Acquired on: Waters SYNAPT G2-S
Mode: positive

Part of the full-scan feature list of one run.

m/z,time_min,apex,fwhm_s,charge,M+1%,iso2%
385.191,1.26,3.0e2,20,-,-,-
152.985,1.26,2.9e2,28,-,-,-
116.975,1.26,2.8e2,31,-,-,-
185.042,1.34,1.4e3,12,-,-,-
151.061,1.34,1.3e3,28,-,-,-
217.016,1.34,1.3e3,12,-,-,-
234.042,1.34,9.2e2,20,-,-,-
108.045,1.34,8.0e2,20,-,-,-
144.992,1.34,5.9e2,43,-,-,-
176.069,1.34,4.0e2,23,-,-,-
137.070,1.34,3.7e2,16,-,-,-
215.972,1.34,3.4e2,20,-,-,-
149.023,1.40,1.1e3,39,-,-,-
185.093,1.40,7.6e2,20,-,-,-
357.101,1.40,3.9e2,20,-,-,-
117.935,1.40,3.1e2,31,-,-,-
167.917,1.40,2.0e2,21,-,-,-
112.076,1.47,1.1e3,23,-,-,-
157.098,1.47,6.6e2,16,-,-,-
136.049,1.47,5.8e2,21,-,-,-
171.149,1.47,5.7e2,56,-,-,-
190.934,1.47,5.4e2,35,-,-,-
126.972,1.47,4.4e2,33,-,-,-
243.087,1.47,3.4e2,23,-,-,-
198.088,1.47,3.1e2,24,-,-,-
118.921,1.47,2.2e2,28,-,-,-
232.063,1.53,1.4e3,13,-,-,-
159.065,1.53,1.1e3,16,-,-,-
212.103,1.53,1.0e3,25,-,-,-
195.912,1.53,9.9e2,35,-,-,-
159.957,1.53,8.9e2,35,-,-,-
186.056,1.53,7.6e2,31,-,-,-
155.082,1.53,6.4e2,20,-,-,-
151.923,1.53,5.5e2,31,-,-,-
187.126,1.53,3.6e2,36,-,-,-
209.927,1.53,2.9e2,21,-,-,-
339.093,1.53,2.9e2,16,-,-,-
142.968,1.53,1.8e2,28,-,-,-
110.010,1.61,3.0e2,24,-,-,-
268.910,1.61,2.4e2,28,-,-,-
150.092,1.67,1.2e3,20,-,-,-
215.102,1.67,3.9e2,15,-,-,-
250.092,1.72,1.4e3,20,-,-,-
222.075,1.72,7.4e2,36,-,-,-
317.083,1.72,6.5e2,20,-,-,-
178.087,1.80,8.9e2,25,-,-,-
293.110,1.86,1.2e3,17,-,-,-
124.076,1.86,1.1e3,21,-,-,-
274.090,1.86,1.1e3,60,-,-,-
292.103,1.86,9.1e2,42,-,-,-
169.134,1.86,8.3e2,33,-,-,-
122.026,1.94,1.0e3,65,-,-,-
127.051,1.94,9.9e2,32,-,-,-
344.144,1.94,7.4e2,24,-,-,-
264.124,2.00,1.1e3,29,-,-,-
204.067,2.00,8.5e2,40,-,-,-
242.104,2.00,8.3e2,29,-,-,-
441.173,2.08,1.2e3,37,-,-,-
131.086,2.14,1.2e3,52,-,-,-
325.085,2.14,1.1e3,40,-,-,-
145.065,2.14,9.8e2,29,-,-,-
359.131,2.20,1.5e3,42,-,-,-
119.050,2.20,1.4e3,40,-,-,-
211.094,2.20,1.3e3,29,-,-,-
121.102,2.20,1.3e3,57,-,-,-
159.117,2.20,1.2e3,85,-,-,-
175.112,2.20,1.1e3,29,-,-,-
151.112,2.20,9.0e2,37,-,-,-
147.117,2.20,7.2e2,45,-,-,-
161.133,2.20,4.8e2,37,-,-,-
355.100,2.34,1.0e3,29,-,-,-
443.155,2.34,8.2e2,24,-,-,-
339.177,2.34,7.6e2,37,-,-,-
181.086,2.42,1.4e3,49,-,-,-
107.086,2.42,1.3e3,52,-,-,-
135.117,2.42,1.1e3,44,-,-,-
283.151,2.42,1.1e3,20,-,-,-
384.134,2.42,1.1e3,73,-,-,-
351.142,2.42,9.4e2,29,-,-,-
191.143,2.42,8.4e2,42,-,-,-
325.160,2.42,7.0e2,37,-,-,-
182.058,2.42,5.4e2,29,-,-,-
209.079,2.48,1.3e3,40,-,-,-
247.094,2.56,9.5e2,36,-,-,-
295.116,2.56,9.0e2,50,-,-,-
187.127,2.56,5.9e2,61,-,-,-
291.120,2.56,5.8e2,37,-,-,-
109.101,2.56,5.6e2,68,-,-,-
281.136,2.62,9.6e2,20,-,-,-
237.148,2.62,4.4e2,120,-,-,-
231.102,2.62,3.8e2,20,-,-,-
207.138,2.75,1.1e3,54,-,-,-
365.119,2.75,1.1e3,57,-,-,-
201.164,2.75,4.2e2,29,-,-,-
280.115,2.81,6.3e2,25,-,-,-
253.143,3.03,1.2e3,32,-,-,-
235.094,3.03,8.1e2,53,-,-,-
122.028,3.09,9.1e2,20,-,-,-
327.144,3.09,4.5e2,20,-,-,-
421.109,3.15,8.4e2,32,-,-,-
163.112,3.15,8.4e2,69,-,-,-
405.113,3.15,7.3e2,12,-,-,-
453.210,3.15,6.9e2,48,-,-,-
173.984,3.15,3.7e2,128,-,-,-
219.138,3.23,1.5e3,20,-,-,-
173.132,3.23,1.4e3,28,-,-,-
287.146,3.23,1.4e3,40,-,-,-
173.096,3.23,9.6e2,45,-,-,-
485.140,3.23,8.5e2,28,-,-,-
177.091,3.23,8.1e2,16,-,-,-
136.048,3.23,4.7e2,23,-,-,-
153.067,3.23,4.4e2,56,-,-,-
253.104,3.29,1.2e3,33,-,-,-
121.065,3.29,1.0e3,32,-,-,-
253.180,3.29,8.4e2,25,-,-,-
210.117,3.29,3.8e2,23,-,-,-
227.127,3.29,3.5e2,36,-,-,-
277.104,3.36,8.7e2,28,-,-,-
247.095,3.36,7.5e2,33,-,-,-
221.154,3.36,6.2e2,76,-,-,-
117.960,3.36,4.2e2,64,-,-,-
201.164,3.36,2.8e2,53,-,-,-
151.075,3.42,1.3e3,20,-,-,-
175.148,3.42,1.2e3,25,-,-,-
203.070,3.42,1.1e3,12,-,-,-
193.053,3.42,9.2e2,25,-,-,-
295.188,3.42,8.3e2,16,-,-,-
135.044,3.42,8.0e2,23,-,-,-
282.130,3.42,7.7e2,28,-,-,-
243.121,3.42,7.5e2,28,-,-,-
307.150,3.42,6.2e2,36,-,-,-
217.122,3.42,6.2e2,53,-,-,-
219.065,3.42,5.8e2,28,-,-,-
215.144,3.42,5.4e2,23,-,-,-
450.175,3.50,1.3e3,16,-,-,-
239.125,3.50,1.0e3,20,-,-,-
330.137,3.50,9.3e2,28,-,-,-
130.008,3.50,2.5e2,44,-,-,-
429.239,3.50,2.1e2,31,-,-,-
153.128,3.50,2.0e2,25,-,-,-
411.199,3.56,1.2e3,20,-,-,-
401.145,3.56,8.9e2,36,-,-,-
219.100,3.56,8.5e2,28,-,-,-
427.228,3.56,5.3e2,15,-,-,-
279.119,3.56,2.5e2,48,-,-,-
149.059,3.62,1.3e3,15,-,-,-
151.112,3.62,1.1e3,15,-,-,-
394.197,3.62,1.0e3,33,-,-,-
195.101,3.62,3.7e2,59,-,-,-
193.085,3.62,2.7e2,23,-,-,-
165.055,3.69,1.3e3,16,-,-,-
231.100,3.69,1.1e3,28,-,-,-
241.141,3.69,7.9e2,36,-,-,-
263.164,3.69,3.7e2,36,-,-,-
214.918,3.69,3.6e2,64,-,-,-
423.160,3.75,9.6e2,44,-,-,-
401.139,3.75,6.2e2,48,-,-,-
359.135,3.75,6.1e2,28,-,-,-
321.166,3.75,3.2e2,31,-,-,-
309.081,3.75,2.0e2,31,-,-,-
189.091,3.83,1.2e3,43,-,-,-
481.131,3.83,9.9e2,20,-,-,-
497.124,3.83,8.9e2,12,-,-,-
145.065,3.83,3.8e2,21,-,-,-
109.065,3.83,3.5e2,24,-,-,-
103.956,3.83,3.2e2,20,-,-,-
269.134,3.89,1.1e3,16,-,-,-
131.951,3.89,4.6e2,119,-,-,-
110.976,3.89,3.4e2,68,-,-,-
250.900,3.89,2.6e2,64,-,-,-
145.930,3.89,2.2e2,40,-,-,-
147.118,3.97,1.0e3,20,-,-,-
191.143,3.97,7.9e2,28,-,-,-
281.070,4.02,3.6e2,40,-,-,-
236.169,4.02,3.4e2,43,-,-,-
278.117,4.02,3.0e2,33,-,-,-
179.917,4.02,2.1e2,28,-,-,-
139.007,4.08,1.2e3,15,-,-,-
233.076,4.08,1.2e3,15,-,-,-
423.125,4.08,9.5e2,28,-,-,-
116.951,4.08,5.3e2,148,-,-,-
152.071,4.08,3.2e2,48,-,-,-
261.128,4.08,2.3e2,33,-,-,-
358.222,4.16,1.3e3,16,-,-,-
182.057,4.16,1.0e3,24,-,-,-
257.137,4.16,9.8e2,28,-,-,-
193.132,4.16,7.6e2,24,-,-,-
158.962,4.16,7.5e2,201,-,-,-
279.155,4.16,4.3e2,31,-,-,-
201.887,4.16,3.0e2,88,-,-,-
409.182,4.22,1.4e3,16,-,-,-
296.073,4.22,5.6e2,21,-,-,-
247.094,4.22,4.0e2,28,-,-,-
192.923,4.22,2.9e2,76,-,-,-
180.102,4.30,1.3e3,40,-,-,-
413.140,4.30,8.8e2,23,-,-,-
215.127,4.30,8.3e2,28,-,-,-
237.110,4.30,6.4e2,33,-,-,-
307.152,4.30,4.6e2,44,-,-,-
132.081,4.30,3.8e2,40,-,-,-
